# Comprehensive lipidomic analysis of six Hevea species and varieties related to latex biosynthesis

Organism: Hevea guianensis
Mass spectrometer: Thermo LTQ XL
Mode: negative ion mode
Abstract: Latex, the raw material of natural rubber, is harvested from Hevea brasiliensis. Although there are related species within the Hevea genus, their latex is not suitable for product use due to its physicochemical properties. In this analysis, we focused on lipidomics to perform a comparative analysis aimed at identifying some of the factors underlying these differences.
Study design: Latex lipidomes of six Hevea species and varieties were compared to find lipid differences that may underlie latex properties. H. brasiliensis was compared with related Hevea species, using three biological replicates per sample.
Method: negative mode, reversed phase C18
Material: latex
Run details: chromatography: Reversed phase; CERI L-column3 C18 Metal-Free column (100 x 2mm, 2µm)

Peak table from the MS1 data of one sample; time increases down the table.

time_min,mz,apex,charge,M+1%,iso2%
7.90,425.1,4.8e3,-,-,-
7.99,485.3,3.5e3,-,-,-
8.10,250.2,2.7e3,-,-,-
8.13,485.3,3.8e3,-,-,-
8.21,517.1,3.9e3,-,-,-
8.28,485.3,3.7e3,-,-,-
8.29,517.1,3.5e3,-,-,-
8.29,1262.7,2.3e3,-,-,-
8.36,642.1,3.6e3,-,-,-
8.37,210.9,2.7e3,-,-,-
8.54,543.1,6.9e3,-,-,-
8.58,387.0,2.4e3,-,-,-
8.59,503.1,4.8e3,-,-,-
8.66,485.3,4.7e3,-,-,-
8.71,573.4,2.8e4,1,32,-
8.71,513.4,3.7e3,-,-,-
8.76,593.2,1.4e4,1,48,-
8.76,1146.0,2.7e3,-,-,-
8.86,503.1,6.2e3,-,-,-
8.91,233.2,6.8e3,-,-,-
8.97,502.1,4.8e3,-,-,-
9.05,543.1,7.8e3,-,-,-
9.05,211.0,2.8e3,-,-,-
9.10,273.6,1.4e3,-,-,-
9.16,573.4,2.0e5,1,30,6
9.16,641.4,2.3e4,1,22,-
9.16,513.4,2.0e4,1,26,-
9.16,590.4,1.4e4,-,-,-
9.22,572.4,1.1e4,-,-,-
9.22,625.4,1.1e4,1,33,-
9.22,563.4,9.1e3,-,-,-
9.22,1262.7,2.5e3,-,-,-
9.33,486.3,3.1e3,-,-,-
9.40,638.1,4.0e3,-,-,-
9.53,485.3,9.2e3,-,-,-
9.72,503.1,3.4e3,-,-,-
9.72,659.1,2.0e3,-,-,-
9.78,637.1,1.1e4,-,-,-
9.78,233.2,6.7e3,-,-,-
9.84,249.1,1.5e4,1,22,-
9.84,501.1,1.3e4,-,-,-
9.84,485.3,9.3e3,-,-,-
9.90,638.2,5.0e3,-,-,-
9.99,1146.0,3.0e3,-,-,-
10.11,757.2,2.6e3,-,-,-
10.12,485.3,7.9e3,-,-,-
10.19,713.2,4.2e3,-,-,-
10.19,577.2,3.2e3,-,-,-
10.19,1262.7,2.3e3,-,-,-
10.21,233.2,6.1e3,-,-,-
10.23,473.3,2.7e3,-,-,-
10.36,519.1,1.6e3,-,-,-
10.41,503.1,3.8e3,-,-,-
10.46,543.1,7.4e3,-,-,-
10.49,485.3,7.5e3,-,-,-
10.54,210.9,2.2e3,-,-,-
10.72,517.1,3.0e3,-,-,-
10.78,250.1,3.2e3,-,-,-
10.79,233.2,5.9e3,-,-,-
10.79,577.2,4.4e3,-,-,-
10.83,621.2,1.9e3,-,-,-
10.86,638.2,5.3e3,-,-,-
10.86,1122.3,3.2e3,-,-,-
11.03,250.1,2.0e3,-,-,-
11.13,593.2,1.1e4,-,-,-
11.13,485.3,5.0e3,-,-,-
11.13,250.1,2.4e3,-,-,-
11.16,543.1,7.1e3,-,-,-
11.16,880.4,1.8e3,-,-,-
11.22,1262.7,2.2e3,-,-,-
11.24,757.2,3.5e3,-,-,-
11.25,485.3,5.3e3,-,-,-
11.31,729.2,3.6e3,-,-,-
11.41,233.2,7.2e3,-,-,-
11.41,485.3,5.1e3,-,-,-
11.41,503.1,3.9e3,-,-,-
11.50,1146.0,2.6e3,-,-,-
11.63,714.2,5.6e3,-,-,-
11.63,1262.7,2.3e3,-,-,-
11.71,642.1,3.8e3,-,-,-
11.71,1163.1,2.0e3,-,-,-
11.92,1044.9,4.8e3,-,-,-
12.04,517.1,2.7e3,-,-,-
12.04,225.0,2.0e3,-,-,-
12.17,233.1,6.9e3,-,-,-
12.17,770.5,3.9e3,-,-,-
12.28,544.1,2.0e3,-,-,-
12.29,425.1,4.1e3,-,-,-
12.29,485.3,3.5e3,-,-,-
12.35,729.4,9.4e3,-,-,-
12.35,1094.9,4.1e3,-,-,-
12.42,641.1,9.6e3,-,-,-
12.45,517.1,3.0e3,-,-,-
12.45,477.3,2.9e3,-,-,-
12.52,250.2,2.8e3,-,-,-
12.81,485.3,3.7e3,-,-,-
12.83,503.2,2.3e3,-,-,-
12.87,1144.9,5.7e3,-,-,-
12.88,789.2,2.7e3,-,-,-
13.01,1129.3,7.1e3,-,-,-
